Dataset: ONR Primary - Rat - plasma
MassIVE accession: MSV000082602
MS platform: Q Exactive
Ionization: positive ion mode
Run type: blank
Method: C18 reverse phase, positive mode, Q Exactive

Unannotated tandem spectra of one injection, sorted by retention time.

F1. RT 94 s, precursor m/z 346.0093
112.0995 ... 100.0%
302.0182 ... 30.9%
70.0654 ... 22.1%
90.9476 ... 9.8%
132.9452 ... 6.1%
114.9349 ... 5.8%
72.9374 ... 5.3%
186.0456 ... 5.1%
174.0088 ... 4.5%
117.9588 ... 4.5%
99.9480 ... 4.5%
103.0127 ... 4.4%
95.0014 ... 4.2%
243.0036 ... 4.2%
307.7303 ... 4.2%
116.9506 ... 3.9%
105.9350 ... 3.9%
92.0656 ... 3.8%
239.9536 ... 3.7%

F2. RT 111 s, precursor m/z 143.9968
84.9598 ... 100.0%
122.0192 ... 70.3%
120.0236 ... 47.8%
102.9704 ... 24.3%
121.9661 ... 23.2%
97.0075 ... 18.8%
120.9806 ... 13.5%
102.9479 ... 5.3%
62.9295 ... 2.5%
120.9653 ... 2.0%

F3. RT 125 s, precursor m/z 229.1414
229.1412 ... 100.0%
79.0612 ... 7.2%
52.9939 ... 6.2%

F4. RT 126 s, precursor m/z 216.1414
216.1416 ... 100.0%
151.9379 ... 56.1%
133.9269 ... 17.8%
92.0526 ... 16.6%
176.1469 ... 7.5%
92.9003 ... 4.4%
121.0282 ... 3.8%
169.9474 ... 3.5%
214.1956 ... 3.4%
147.0400 ... 3.2%

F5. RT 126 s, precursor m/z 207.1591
84.9598 ... 100.0%
143.9969 ... 36.6%
102.9704 ... 23.5%
125.9864 ... 17.4%
115.9638 ... 14.0%
149.0600 ... 12.2%
120.9811 ... 6.9%
165.1136 ... 6.7%
152.8181 ... 3.1%
104.9268 ... 3.1%
131.1406 ... 3.0%

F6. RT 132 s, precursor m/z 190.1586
190.1590 ... 100.0%
149.0238 ... 34.9%
167.9506 ... 28.8%
149.9408 ... 10.3%
144.9052 ... 4.5%
50.0549 ... 4.4%
148.0687 ... 4.4%
77.0188 ... 4.0%

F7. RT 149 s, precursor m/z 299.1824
299.1825 ... 100.0%
282.2795 ... 10.0%
82.9455 ... 8.0%
121.1435 ... 7.4%
67.9397 ... 6.4%
57.9384 ... 5.6%

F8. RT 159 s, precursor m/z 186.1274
186.1277 ... 100.0%
88.0215 ... 11.1%
122.9646 ... 6.8%
116.1070 ... 2.4%
83.0853 ... 1.4%

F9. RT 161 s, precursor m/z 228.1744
228.1751 ... 100.0%
220.8656 ... 2.7%
147.1327 ... 2.5%
123.8458 ... 2.4%
83.0794 ... 2.4%
150.0942 ... 2.3%
135.8829 ... 2.2%

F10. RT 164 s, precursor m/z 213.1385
151.9377 ... 100.0%
133.9276 ... 32.6%
150.9420 ... 15.2%
149.9403 ... 12.2%
169.9490 ... 3.4%
94.8591 ... 3.0%
117.8624 ... 2.7%

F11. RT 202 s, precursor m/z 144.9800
121.9661 ... 100.0%
62.9295 ... 17.7%
103.9556 ... 11.0%

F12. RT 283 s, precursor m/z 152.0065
88.0042 ... 100.0%
97.0095 ... 74.9%
115.9640 ... 41.7%
111.0202 ... 22.3%
100.0137 ... 12.1%
138.9804 ... 11.9%
133.9749 ... 10.4%
106.0148 ... 8.9%
89.0019 ... 8.7%
109.0187 ... 7.3%
98.0071 ... 7.1%
90.0476 ... 6.4%
73.0391 ... 5.2%
85.8772 ... 4.7%
60.9886 ... 4.7%

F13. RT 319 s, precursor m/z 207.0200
115.9640 ... 100.0%
133.9745 ... 39.1%
184.0011 ... 12.0%
165.9912 ... 8.3%
116.9718 ... 4.9%
156.9894 ... 2.0%

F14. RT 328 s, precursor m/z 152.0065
88.0042 ... 100.0%
97.0094 ... 79.0%
100.0138 ... 24.3%
115.9641 ... 23.0%
98.0072 ... 12.2%
133.9743 ... 12.1%
111.0201 ... 10.4%
138.9801 ... 10.3%
89.0022 ... 7.1%
78.9991 ... 6.1%
124.1570 ... 6.0%

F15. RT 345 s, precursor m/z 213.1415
149.9403 ... 100.0%
213.1416 ... 74.9%
131.9298 ... 40.5%
145.0427 ... 24.8%
195.1307 ... 14.7%
129.0477 ... 12.4%
90.9033 ... 11.3%
172.9562 ... 7.1%
167.9509 ... 6.4%
197.1104 ... 2.6%

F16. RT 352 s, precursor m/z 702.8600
226.9513 ... 100.0%
158.9640 ... 59.7%
90.9765 ... 53.0%
362.9251 ... 9.7%
294.9420 ... 2.7%
124.0581 ... 2.6%
620.7618 ... 2.5%
276.7249 ... 2.5%
602.9359 ... 2.4%
74.8812 ... 2.1%
74.9605 ... 2.0%

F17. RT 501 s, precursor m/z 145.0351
122.0192 ... 100.0%
84.9598 ... 18.1%
97.0076 ... 10.0%
121.9660 ... 6.3%
102.9702 ... 4.6%

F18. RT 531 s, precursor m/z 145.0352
122.0192 ... 100.0%
84.9597 ... 20.0%
97.0076 ... 10.1%
121.9663 ... 7.0%
102.9704 ... 4.2%
120.9808 ... 3.4%

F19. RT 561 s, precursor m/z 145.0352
122.0192 ... 100.0%
84.9598 ... 18.4%
97.0077 ... 10.6%
121.9664 ... 6.5%
102.9703 ... 4.3%

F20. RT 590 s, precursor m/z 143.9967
84.9597 ... 100.0%
122.0191 ... 71.2%
120.0235 ... 37.5%
102.9701 ... 21.9%
97.0076 ... 19.0%
121.9661 ... 17.8%
120.9803 ... 9.2%
102.9483 ... 5.8%
78.9973 ... 2.1%

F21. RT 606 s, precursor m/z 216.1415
216.1414 ... 100.0%
151.9375 ... 70.7%
133.9268 ... 26.4%
176.1462 ... 17.8%
92.0524 ... 16.5%
121.0281 ... 7.1%
92.9001 ... 6.0%
157.0263 ... 4.9%
80.9480 ... 3.6%
143.1335 ... 3.5%
54.0436 ... 2.6%

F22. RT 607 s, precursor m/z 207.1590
84.9598 ... 100.0%
143.9963 ... 31.1%
102.9703 ... 20.9%
115.9641 ... 17.3%
125.9861 ... 13.1%
120.9810 ... 5.8%
165.1139 ... 5.1%
149.0600 ... 5.1%
113.1247 ... 3.2%
86.0192 ... 2.8%

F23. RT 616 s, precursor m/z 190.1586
190.1589 ... 100.0%
149.0229 ... 28.5%
167.9510 ... 18.7%
149.9403 ... 5.8%
60.9719 ... 3.1%
58.0758 ... 2.7%

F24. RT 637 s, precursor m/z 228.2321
228.2323 ... 100.0%
54.8925 ... 4.4%

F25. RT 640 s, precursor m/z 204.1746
204.1747 ... 100.0%
113.9637 ... 58.1%
131.9743 ... 30.1%
187.1480 ... 6.3%
154.9902 ... 5.3%
72.9373 ... 4.5%
145.1010 ... 2.9%
148.1122 ... 2.4%
58.0655 ... 2.1%
90.9476 ... 1.8%
188.1441 ... 1.7%

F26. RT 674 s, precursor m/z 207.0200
115.9640 ... 100.0%
133.9745 ... 35.7%
184.0016 ... 13.3%
165.9904 ... 5.4%
130.0337 ... 2.6%
76.0939 ... 2.4%
52.9398 ... 2.3%
82.0748 ... 2.3%

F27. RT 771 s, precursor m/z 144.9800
121.9661 ... 100.0%
62.9295 ... 20.1%
103.9555 ... 10.9%
120.9646 ... 5.3%
144.9823 ... 2.6%

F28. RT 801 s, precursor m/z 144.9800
121.9661 ... 100.0%
62.9295 ... 23.3%
103.9554 ... 11.4%
120.9646 ... 2.2%
76.9473 ... 2.0%

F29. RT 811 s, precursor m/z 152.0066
88.0042 ... 100.0%
97.0095 ... 72.7%
115.9639 ... 27.3%
100.0140 ... 26.6%
89.0016 ... 21.5%
111.0202 ... 14.7%
133.9742 ... 13.0%
98.0072 ... 11.6%
138.9795 ... 7.4%
78.9987 ... 3.4%
79.9964 ... 2.7%
65.9046 ... 2.5%

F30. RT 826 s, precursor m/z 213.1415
149.9403 ... 100.0%
213.1417 ... 57.5%
131.9298 ... 41.4%
145.0427 ... 25.0%
129.0479 ... 15.5%
195.1305 ... 13.6%
90.9032 ... 12.5%
197.1104 ... 7.5%
179.1003 ... 6.4%
167.9506 ... 2.8%
172.9558 ... 2.7%
88.0755 ... 2.4%
147.0216 ... 2.3%
